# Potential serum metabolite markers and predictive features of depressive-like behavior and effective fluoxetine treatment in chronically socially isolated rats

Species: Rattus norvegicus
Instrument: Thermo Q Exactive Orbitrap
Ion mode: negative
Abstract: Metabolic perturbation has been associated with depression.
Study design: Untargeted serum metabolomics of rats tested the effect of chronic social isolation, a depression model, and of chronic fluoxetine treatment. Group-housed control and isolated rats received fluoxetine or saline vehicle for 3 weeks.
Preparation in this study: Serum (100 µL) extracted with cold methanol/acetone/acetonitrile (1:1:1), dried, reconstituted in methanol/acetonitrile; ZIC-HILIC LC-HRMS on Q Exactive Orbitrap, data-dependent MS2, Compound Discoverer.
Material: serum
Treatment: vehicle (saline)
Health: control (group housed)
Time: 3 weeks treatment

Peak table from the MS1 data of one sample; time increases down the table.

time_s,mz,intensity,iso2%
764,232.0473,8.2e4,-
764,286.1022,6.6e4,-
764,89.0018,6.3e4,-
764,187.0425,6.1e4,-
764,129.0206,5.2e4,-
764,148.9922,4.7e4,-
764,135.9722,3.2e4,-
764,590.1947,3.2e4,-
764,354.1517,3.1e4,-
764,243.9681,2.9e4,-
764,144.0313,2.7e4,-
764,164.0728,2.2e4,-
764,229.9527,1.9e4,-
764,564.3306,1.6e4,-
764,141.0569,1.5e4,-
764,83.0144,1.4e4,-
764,176.0573,1.3e4,-
764,333.0595,1.3e4,-
764,126.9063,1.1e4,-
764,160.0415,9.7e3,-
768,75.0090,5.0e5,-
768,286.0602,1.8e5,-
768,105.0205,1.1e5,-
768,89.0472,8.3e4,-
768,259.0658,5.5e4,-
768,152.0034,3.7e4,-
768,226.0837,3.3e4,-
768,234.0444,3.0e4,-
768,124.0416,2.5e4,-
768,540.3303,2.4e4,-
768,284.1251,2.4e4,-
768,378.2414,2.2e4,-
768,94.0054,2.0e4,-
768,232.9318,1.7e4,-
768,161.0231,1.7e4,-
768,127.0049,1.6e4,-
768,293.0993,1.6e4,-
768,129.0597,1.5e4,-
768,77.0156,1.3e4,-
771,129.0571,3.4e5,-
771,246.1096,1.5e5,-
771,235.9265,9.6e4,-
771,89.0337,4.3e4,-
771,267.0722,2.5e4,-
774,132.8691,3.8e5,-
774,269.0877,3.1e5,-
774,181.0297,1.0e5,-
774,832.8756,4.6e4,-
778,268.0859,1.1e5,-
778,155.0474,3.2e4,-
778,77.0154,8.9e3,-
781,135.0311,5.0e5,-
781,401.2152,4.1e5,-
781,303.1308,2.2e5,-
781,178.0729,4.8e4,-
781,423.1973,2.6e4,-
781,171.9480,1.8e4,-
781,354.0464,1.1e4,-
784,233.0781,3.1e5,-
784,104.0364,2.3e5,-
784,296.0862,2.0e5,-
784,549.1671,8.0e4,-
784,364.0738,4.9e4,-
784,266.0880,3.5e4,-
784,256.0940,3.4e4,-
784,185.0130,2.1e4,-
784,325.1129,1.6e4,-
784,340.9600,9.8e3,-
784,110.0010,8.4e3,-
788,216.0994,5.1e4,-
788,72.9932,3.8e4,-
788,138.0320,2.8e4,-
788,280.0285,1.8e4,-
788,145.9428,1.8e4,-
788,175.0063,1.4e4,-
788,153.0680,1.2e4,-
788,164.0363,8.6e3,-
788,245.0528,8.4e3,-
791,61.9883,3.9e5,-
791,333.0592,2.8e5,-
791,131.0474,1.1e5,-
791,293.0813,5.0e4,-
791,248.9606,4.8e4,-
791,89.0351,4.7e4,-
791,236.0779,3.1e4,-
791,362.8753,2.5e4,-
791,312.1300,2.0e4,-
791,401.0466,1.9e4,-
791,309.1303,1.7e4,-
791,265.1041,1.1e4,-
791,308.9963,8.7e3,-
794,86.0002,2.0e5,-
794,66.0097,7.9e4,-
794,89.0474,6.4e4,-
794,146.9842,5.0e4,-
794,178.8813,3.4e4,-
794,217.0301,2.2e4,-
794,180.8796,1.8e4,-
794,258.0747,1.1e4,-
794,114.0291,1.0e4,-
